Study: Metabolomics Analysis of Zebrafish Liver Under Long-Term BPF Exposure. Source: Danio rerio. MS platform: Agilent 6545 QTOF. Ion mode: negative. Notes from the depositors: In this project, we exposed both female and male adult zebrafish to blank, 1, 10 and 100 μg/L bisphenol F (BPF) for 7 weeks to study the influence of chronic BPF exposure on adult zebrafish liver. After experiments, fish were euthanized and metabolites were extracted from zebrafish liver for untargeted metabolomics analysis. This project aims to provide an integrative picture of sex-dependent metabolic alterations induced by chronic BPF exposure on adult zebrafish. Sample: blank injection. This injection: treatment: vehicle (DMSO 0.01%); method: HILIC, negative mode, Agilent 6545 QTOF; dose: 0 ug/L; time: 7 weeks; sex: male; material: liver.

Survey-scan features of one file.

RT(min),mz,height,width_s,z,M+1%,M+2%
1.04,611.5,5.8e2,4,-,-,-
1.04,774.5,5.6e2,11,-,-,-
1.04,236.1,5.4e2,8,-,-,-
1.04,760.5,4.6e2,6,-,-,-
1.04,205.2,4.5e2,7,-,-,-
1.04,267.2,4.4e2,6,-,-,-
1.05,255.2,1.6e6,6,1,15,1
1.05,762.5,5.4e4,6,1,36,17
1.05,403.3,4.9e4,6,1,16,2
1.05,375.3,4.5e4,6,1,14,2
1.05,515.3,2.5e4,8,1,22,5
1.05,329.3,2.2e4,6,1,14,-
1.05,687.6,9.9e3,5,1,36,7
1.05,659.5,5.7e3,5,1,36,9
1.05,736.5,3.6e3,7,1,41,-
1.05,390.3,3.2e3,6,1,21,-
1.05,746.5,2.9e3,6,1,59,-
1.05,418.3,2.4e3,6,1,23,24
1.05,585.5,2.0e3,5,1,39,-
1.05,738.5,1.6e3,7,1,38,20
1.05,776.5,1.1e3,6,1,48,-
1.05,360.1,1.1e3,8,-,-,-
1.05,297.2,1.0e3,8,-,-,-
1.05,373.3,1.0e3,6,-,-,-
1.05,371.3,9.6e2,7,-,-,-
1.05,347.2,5.7e2,6,-,-,-
1.05,772.5,5.2e2,9,-,-,-
1.05,308.3,5.2e2,7,-,-,-
1.05,389.3,4.7e2,4,-,-,-
1.05,372.3,4.5e2,6,-,-,-
1.05,932.6,3.9e2,5,-,-,-
1.07,227.2,2.1e4,6,1,14,-
1.07,892.6,1.4e4,7,1,42,-
1.07,890.6,7.0e3,7,1,45,-
1.07,199.2,2.8e3,7,-,-,-
1.07,880.6,2.4e3,7,1,40,-
1.07,938.6,2.1e3,7,1,55,-
1.07,912.5,1.4e3,9,1,45,-
1.07,501.3,1.3e3,9,1,26,-
1.07,960.6,1.3e3,7,1,54,-
1.07,920.6,8.8e2,7,1,56,-
1.07,266.6,7.3e2,8,-,-,-
1.07,878.6,7.2e2,7,-,-,-
1.07,914.6,7.0e2,7,1,53,-
1.07,874.6,5.4e2,7,-,-,-
1.07,373.3,5.2e2,6,-,-,-
1.07,888.5,4.6e2,12,-,-,-
1.07,91.0,3.8e2,7,-,-,-
1.09,866.6,1.7e5,6,1,44,13
1.09,820.6,2.7e4,7,1,33,6
1.09,840.5,1.8e4,7,1,36,28
1.09,818.6,1.7e4,7,1,38,-
1.09,850.6,8.8e3,6,1,41,-
1.09,852.6,5.3e3,7,1,38,15
1.09,844.6,2.6e3,7,1,45,-
1.09,846.6,2.1e3,6,1,48,22
1.09,804.6,1.9e3,7,1,50,20
1.09,864.5,1.8e3,7,-,-,-
1.09,824.5,1.4e3,6,1,41,-
1.09,346.1,1.2e3,7,-,-,-
1.09,848.6,1.1e3,7,1,45,-
1.09,882.6,9.2e2,7,-,-,-
1.09,876.6,9.0e2,7,1,52,-
1.09,826.6,6.9e2,7,1,44,-
1.09,794.6,6.1e2,7,-,-,-
1.09,115.1,5.9e2,11,-,-,-
1.09,834.6,4.8e2,6,-,-,-
1.09,832.6,4.3e2,4,-,-,-
1.09,934.6,3.8e2,7,-,-,-
1.10,802.6,1.1e3,7,1,45,-
1.10,538.3,4.7e2,8,-,-,-
1.10,183.0,4.4e2,17,-,-,-
1.10,828.6,4.2e2,6,-,-,-
1.12,171.1,1.9e3,7,-,-,-
1.12,114.9,1.4e3,13,-,-,-
1.12,248.1,9.1e2,8,-,-,-
1.12,87.0,4.9e2,66,-,-,-
1.12,165.0,3.6e2,5,-,-,-
1.14,157.1,9.5e3,7,1,10,-
1.14,545.3,6.0e2,6,-,-,-
1.14,116.9,5.6e2,16,-,-,-
1.14,714.6,4.0e2,8,-,-,-
1.15,364.2,1.1e3,7,-,-,-
1.15,245.0,8.0e2,10,-,-,-
1.17,332.1,1.3e3,6,-,-,-
1.17,260.1,7.7e2,6,-,-,-
1.17,873.7,4.6e2,8,-,-,-
1.19,531.3,8.9e5,7,1,28,6
1.19,143.1,1.3e3,5,-,-,-
1.19,381.2,4.4e2,21,-,-,-
1.20,529.3,4.5e3,7,1,27,-
1.20,113.0,3.8e3,6,-,-,-
1.20,763.6,3.4e3,8,1,40,14
1.20,69.0,6.6e2,5,-,-,-
1.20,238.1,4.7e2,12,-,-,-
1.22,498.3,8.9e3,6,1,23,7
1.22,222.1,5.3e2,4,-,-,-
1.24,517.3,1.5e3,6,1,27,-
1.24,185.0,4.6e2,4,-,-,-
1.25,628.3,3.7e3,4,1,32,-
1.25,524.3,2.4e3,5,1,26,-
1.25,610.4,7.4e2,4,-,-,-
1.25,129.1,7.3e2,4,-,-,-
1.25,220.1,5.1e2,5,-,-,-
1.27,480.3,6.6e3,5,-,-,-
1.27,582.3,6.5e3,4,1,23,-
1.27,547.3,5.7e3,5,1,28,-
1.27,584.4,3.6e3,5,-,-,-
1.27,580.3,3.1e3,4,-,-,-
1.27,599.3,1.6e3,4,-,-,-
1.27,478.3,1.6e3,4,-,-,-
1.27,129.1,1.4e3,5,-,-,-
1.27,619.3,1.4e3,5,-,-,-
1.27,436.3,1.0e3,4,-,-,-
1.27,352.3,6.8e2,32,-,-,-
1.27,264.1,5.4e2,8,-,-,-
1.29,556.3,7.7e4,3,1,17,3
1.29,514.3,1.6e4,3,1,21,-
1.29,91.0,1.1e4,44,1,6,-
1.29,452.3,6.9e3,4,-,-,-
1.29,103.0,4.8e3,4,-,-,-
1.29,540.3,4.1e3,4,-,-,-
1.29,409.2,1.7e3,5,-,-,-
1.29,237.1,1.7e3,10,-,-,-
1.29,115.1,1.6e3,4,-,-,-
1.29,101.1,5.8e2,28,-,-,-
1.29,75.0,5.3e2,43,-,-,-
1.30,242.1,6.5e4,4,1,8,3
1.32,416.0,1.4e3,4,-,-,-
1.32,89.0,7.7e2,8,-,-,-
1.34,215.0,6.4e2,11,-,-,-
1.34,184.1,5.3e2,11,-,-,-
1.34,140.1,5.2e2,9,-,-,-
1.34,214.0,3.9e2,8,-,-,-
1.35,84.0,2.1e3,18,-,-,-
1.35,171.0,8.7e2,15,-,-,-
1.35,169.1,8.6e2,10,-,-,-
1.35,339.2,6.6e2,24,-,-,-
1.35,173.0,4.7e2,10,-,-,-
1.37,173.0,3.2e3,15,1,11,-
1.37,154.9,5.8e2,22,-,-,-
1.37,783.2,4.5e2,11,-,-,-
1.39,208.9,5.5e2,20,-,-,-
1.39,232.9,3.9e2,15,-,-,-
1.40,705.3,6.6e3,13,1,33,16
1.40,562.9,3.8e2,18,-,-,-
1.44,560.9,8.5e2,23,-,-,-
1.47,105.9,5.9e2,30,-,-,-
1.57,485.1,4.6e2,21,-,-,-
1.60,157.1,6.5e2,24,-,-,-
1.60,284.3,3.9e2,16,-,-,-
1.65,337.9,5.7e3,35,1,12,-
1.65,339.9,2.1e3,35,-,-,-
1.65,336.9,6.1e2,24,-,-,-
1.65,150.0,4.0e2,18,-,-,-
1.65,428.8,4.0e2,21,-,-,-
1.67,136.0,7.4e2,10,-,-,-
1.67,426.8,4.2e2,24,-,-,-
1.68,311.2,1.8e3,31,1,16,-
1.68,325.2,1.3e3,31,-,-,-
1.68,297.2,8.1e2,21,-,-,-
1.68,199.0,7.3e2,14,-,-,-
1.70,866.6,1.6e3,13,-,-,-
1.70,258.9,9.9e2,11,-,-,-
1.70,820.6,7.4e2,12,1,43,-
1.70,194.9,7.3e2,18,-,-,-
1.70,101.0,7.3e2,14,-,-,-
1.70,205.9,6.8e2,11,-,-,-
1.70,762.5,6.3e2,13,1,50,-
1.70,167.1,5.7e2,12,-,-,-
1.70,868.6,4.0e2,9,-,-,-
1.72,293.2,7.1e2,20,-,-,-
1.72,213.1,6.0e2,10,-,-,-
1.72,261.0,5.1e2,7,-,-,-
1.72,256.2,5.1e2,27,-,-,-
1.72,885.5,4.4e2,11,-,-,-
1.72,834.5,3.9e2,7,-,-,-
1.72,265.1,3.7e2,13,-,-,-
1.73,239.1,4.8e2,27,-,-,-
1.73,168.1,4.0e2,10,-,-,-
1.73,326.2,3.6e2,9,-,-,-
1.75,203.9,7.3e2,11,-,-,-
1.77,249.0,9.5e4,18,1,1,-
1.77,166.1,7.8e3,13,-,-,-
1.77,114.9,5.5e3,13,-,-,-
1.77,113.0,1.5e3,15,-,-,-
1.77,553.3,6.7e2,9,-,-,-
1.78,531.3,1.3e5,7,1,20,4
1.78,116.9,2.7e3,13,-,-,-
1.78,742.4,1.3e3,11,1,48,-
1.78,827.2,3.8e2,7,-,-,-
1.80,498.3,1.7e3,6,1,28,-
1.80,774.4,1.6e3,4,1,43,-
1.80,529.3,1.1e3,7,-,-,-
1.80,183.0,1.1e3,14,-,-,-
1.80,416.0,1.0e3,8,-,-,-
1.82,242.0,1.2e5,5,1,7,2
1.82,485.1,2.0e3,3,-,-,-
1.83,125.0,5.2e3,4,-,-,-
1.83,237.1,3.9e3,4,1,21,-
